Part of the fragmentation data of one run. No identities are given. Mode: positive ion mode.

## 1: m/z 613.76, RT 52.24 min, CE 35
595.29=47 594.20=100 552.87=52 524.21=82 455.16=63

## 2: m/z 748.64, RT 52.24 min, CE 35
712.04=100

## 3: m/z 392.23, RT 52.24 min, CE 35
375.00=16 374.23=100 357.02=64 346.68=21 343.15=75
279.01=77 270.58=24 262.03=43 167.95=30 166.94=39
165.22=35 149.72=38 149.03=80

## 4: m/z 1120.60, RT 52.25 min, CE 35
833.86=100 589.49=73

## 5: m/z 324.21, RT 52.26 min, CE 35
268.14=100 212.18=2

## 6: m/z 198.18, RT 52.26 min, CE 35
179.98=26 169.39=31 163.07=25 162.30=29 156.23=43
142.19=56 139.20=67 135.09=32 123.18=12 111.99=17
110.25=15 106.97=82 96.95=42 95.98=28 94.75=100
93.02=75 82.97=13 68.93=97 66.89=32

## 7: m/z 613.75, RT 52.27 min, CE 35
594.81=100 578.66=51 561.15=100 455.38=72 406.00=37

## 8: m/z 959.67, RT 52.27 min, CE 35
668.24=100

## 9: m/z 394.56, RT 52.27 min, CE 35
376.38=55 359.03=26 352.58=42 349.32=18 340.45=33
316.90=23 161.31=66 141.18=100

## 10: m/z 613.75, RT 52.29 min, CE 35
596.36=69 577.64=81 517.43=100

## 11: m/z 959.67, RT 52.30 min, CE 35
641.85=100

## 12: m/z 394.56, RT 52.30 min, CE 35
377.66=32 376.96=100 339.13=39 251.27=21 150.86=34

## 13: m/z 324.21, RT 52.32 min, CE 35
306.10=1 272.70=1 268.18=100 219.17=3

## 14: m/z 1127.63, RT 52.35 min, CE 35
1097.98=100 1081.31=42

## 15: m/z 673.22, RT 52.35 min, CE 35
630.38=45 626.06=58 573.68=100 573.04=56

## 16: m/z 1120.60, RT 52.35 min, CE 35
920.35=100

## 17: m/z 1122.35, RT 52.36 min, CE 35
1122.11=84 991.18=100 990.36=56 891.30=44 890.35=9
879.54=50 789.78=23 678.33=69 566.41=43 550.64=12

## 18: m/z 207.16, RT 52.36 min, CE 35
189.11=12 186.19=23 178.86=8 171.18=2 166.05=7
162.94=10 153.09=3 151.06=100 145.07=33 133.00=42
119.05=14 109.21=3 88.81=18 86.87=7

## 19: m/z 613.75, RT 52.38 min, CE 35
570.70=67 434.36=100

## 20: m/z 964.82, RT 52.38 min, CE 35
920.55=100 880.20=87

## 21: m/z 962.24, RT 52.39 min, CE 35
795.64=100

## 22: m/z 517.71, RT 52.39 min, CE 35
500.79=23 499.71=26 499.11=100 263.22=33

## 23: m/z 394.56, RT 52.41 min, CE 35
377.29=13 375.99=100 358.91=14 352.86=6 350.39=59
343.34=25 313.15=19 307.50=24 264.39=23 223.31=16

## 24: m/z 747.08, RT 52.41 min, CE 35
665.78=100 612.14=32 233.34=54

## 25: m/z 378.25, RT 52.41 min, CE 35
361.05=100 329.34=10 325.18=11 311.29=10 309.42=20
289.19=12 238.73=7 188.89=8 177.11=11 168.77=9
161.04=4 150.89=19 144.98=21 141.09=18 133.04=35
110.96=19

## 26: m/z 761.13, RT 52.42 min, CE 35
683.10=100

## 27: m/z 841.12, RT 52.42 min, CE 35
840.75=100 755.39=43 732.62=56 540.41=35

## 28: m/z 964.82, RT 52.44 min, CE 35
930.42=100 764.32=32 706.35=30

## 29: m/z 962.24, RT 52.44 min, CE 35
902.65=38 783.01=100

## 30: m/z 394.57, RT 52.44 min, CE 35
377.14=66 344.81=57 262.38=28 249.12=24 188.89=31
182.96=100 175.20=77 105.89=73

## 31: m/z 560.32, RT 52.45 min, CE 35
551.31=30 523.29=100 413.20=45 398.86=70

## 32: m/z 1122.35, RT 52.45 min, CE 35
1122.27=100 989.95=60 889.99=15 879.79=20 746.10=12
654.02=17

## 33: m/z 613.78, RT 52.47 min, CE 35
595.99=100 567.69=27

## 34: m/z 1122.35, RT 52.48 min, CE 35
1121.98=52 989.94=100 790.96=24 667.21=71 546.05=18
350.31=62

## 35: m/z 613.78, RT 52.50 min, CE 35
595.83=84 586.16=100 582.31=20 567.45=46 551.48=29
514.87=24 455.33=21 450.94=19 349.02=23

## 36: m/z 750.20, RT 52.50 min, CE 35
288.17=71 245.04=100

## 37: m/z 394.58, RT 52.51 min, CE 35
377.16=44 375.90=28 372.86=55 353.87=62 350.28=34
348.42=55 341.26=35 314.03=100 215.93=32 183.65=56
133.18=23

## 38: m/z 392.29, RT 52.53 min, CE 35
374.47=61 356.74=22 279.69=100 265.02=35 167.05=19
150.03=14 149.00=20

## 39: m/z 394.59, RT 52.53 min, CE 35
377.38=47 376.61=100 366.17=36 363.56=6 362.69=67
341.35=16 337.46=11 335.18=34 333.50=16 331.12=21
330.28=13 313.22=11 282.85=24 227.12=24 187.10=32
155.34=19

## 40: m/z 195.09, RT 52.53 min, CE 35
177.23=25 153.99=28 152.11=10 151.22=12 138.03=100
134.66=6 133.09=15 106.95=6 88.98=6

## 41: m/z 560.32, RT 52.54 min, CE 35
556.41=100 542.12=45 536.81=35 505.41=14 498.79=11
471.92=40 471.29=10 460.29=15 447.79=30

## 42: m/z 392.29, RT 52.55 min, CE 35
374.84=100 369.72=9 357.77=6 356.95=9 350.77=6
348.01=38 343.19=36 300.09=16 280.17=48 279.24=10
278.60=30 260.27=23 212.43=7 203.18=13 193.24=5
168.83=24 166.94=97 149.90=87 149.02=42 137.00=25

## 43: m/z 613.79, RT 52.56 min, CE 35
595.64=100 155.62=19

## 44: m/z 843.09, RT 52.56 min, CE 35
807.50=47 488.39=57 322.54=100

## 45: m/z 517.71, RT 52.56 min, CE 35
499.38=100

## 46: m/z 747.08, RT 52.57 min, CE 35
737.64=51 729.62=83 720.19=61 711.46=32 314.62=100

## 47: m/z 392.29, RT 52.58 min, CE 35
375.20=34 374.14=7 371.49=23 357.05=11 356.19=11
351.00=34 329.44=4 279.92=43 278.80=20 261.34=17
228.49=8 225.13=3 209.31=5 195.17=8 171.20=11
167.06=20 149.98=23 149.00=100 139.04=13

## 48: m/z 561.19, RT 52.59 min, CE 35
526.36=34 312.43=66 290.12=100

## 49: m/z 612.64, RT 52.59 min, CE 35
612.79=95 595.29=100 594.30=39 567.27=52 566.47=7
557.18=54 515.67=64 453.55=43

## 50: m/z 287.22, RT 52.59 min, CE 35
287.24=5 269.09=100 244.94=11 242.03=8 227.00=21
186.89=8 177.12=10 125.14=6

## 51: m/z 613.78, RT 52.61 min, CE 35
569.12=29 551.80=100 521.14=74 473.09=88 433.19=58
415.39=29 297.16=51

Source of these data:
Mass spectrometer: LTQ-FT (Thermo Fisher Scientific)
Sample: blank or medium control
Data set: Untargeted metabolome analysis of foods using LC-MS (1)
